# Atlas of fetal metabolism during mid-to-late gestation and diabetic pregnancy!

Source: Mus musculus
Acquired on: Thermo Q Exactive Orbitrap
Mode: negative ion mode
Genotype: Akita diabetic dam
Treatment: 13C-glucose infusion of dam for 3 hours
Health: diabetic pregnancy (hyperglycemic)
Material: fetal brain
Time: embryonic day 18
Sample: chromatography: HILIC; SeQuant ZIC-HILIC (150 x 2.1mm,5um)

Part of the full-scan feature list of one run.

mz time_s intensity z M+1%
211.024 509 1.5e5 - -
289.993 509 7.6e4 - -
628.053 509 5.7e4 - -
288.004 509 3.9e4 - -
147.008 509 3.4e4 - -
319.042 509 2.8e4 - -
515.053 509 2.8e4 - -
247.983 509 2.8e4 - -
265.985 509 2.7e4 - -
379.026 512 2.0e5 1 21
562.080 512 1.9e5 - -
171.039 512 1.1e5 - -
364.026 512 8.9e4 - -
210.059 512 7.0e4 - -
166.013 512 6.8e4 - -
304.539 512 6.5e4 2 51
616.146 512 6.1e4 - -
305.542 512 5.1e4 - -
448.002 512 4.0e4 - -
122.023 512 2.6e4 - -
178.033 512 2.5e4 - -
122.031 512 2.3e4 - -
400.053 512 2.2e4 - -
178.070 512 2.1e4 - -
88.002 512 1.9e4 - -
152.045 512 1.7e4 - -
115.049 515 1.8e5 - -
150.038 515 1.7e5 - -
465.999 515 1.1e5 1 26
243.026 515 1.0e5 - -
171.999 515 1.0e5 - -
373.027 515 8.7e4 - -
151.041 515 7.0e4 - -
169.992 515 6.5e4 - -
121.031 515 5.7e4 - -
131.024 515 5.2e4 - -
290.966 515 4.7e4 - -
430.033 515 4.0e4 - -
447.988 515 3.6e4 - -
431.036 515 3.4e4 - -
275.043 515 3.3e4 - -
317.026 515 3.3e4 - -
339.055 515 3.1e4 - -
212.506 515 2.9e4 - -
146.026 515 2.4e4 - -
74.031 515 2.3e4 - -
185.153 515 1.9e4 - -
100.021 515 1.5e4 - -
193.026 518 1.4e5 - -
633.082 518 1.1e5 - -
514.046 518 4.8e4 - -
202.070 518 4.4e4 - -
464.045 518 2.7e4 - -
164.953 518 2.3e4 - -
166.042 518 1.8e4 - -
278.247 518 1.6e4 - -
140.055 521 1.8e5 - -
140.000 521 1.3e5 - -
398.128 521 1.2e5 - -
774.101 521 1.0e5 - -
567.038 521 8.8e4 - -
323.076 521 6.8e4 - -
708.057 521 6.3e4 - -
136.990 521 5.7e4 - -
139.986 521 5.7e4 - -
140.033 521 5.2e4 - -
539.146 521 2.4e4 - -
141.007 524 1.6e5 - -
986.121 524 1.3e5 - -
233.076 524 9.8e4 - -
167.995 524 6.1e4 - -
240.017 524 5.8e4 - -
223.992 524 5.7e4 - -
260.087 524 5.6e4 - -
849.075 524 4.6e4 - -
276.082 524 4.0e4 - -
172.023 524 3.3e4 - -
255.055 524 2.6e4 - -
95.960 524 2.5e4 - -
182.980 524 2.4e4 - -
282.026 524 2.4e4 - -
381.201 524 1.6e4 - -
140.027 528 1.6e5 - -
340.996 528 1.2e5 - -
140.018 528 8.9e4 - -
726.067 528 8.4e4 - -
104.033 528 8.3e4 - -
180.003 528 6.7e4 - -
867.084 528 5.6e4 - -
140.024 528 5.0e4 - -
160.023 528 3.9e4 - -
179.990 528 3.9e4 - -
195.968 528 3.7e4 - -
184.060 528 3.0e4 - -
269.089 528 3.0e4 - -
464.003 528 2.7e4 - -
156.065 528 1.5e4 - -
139.993 531 2.0e5 - -
149.026 531 1.9e5 - -
407.105 531 1.9e5 - -
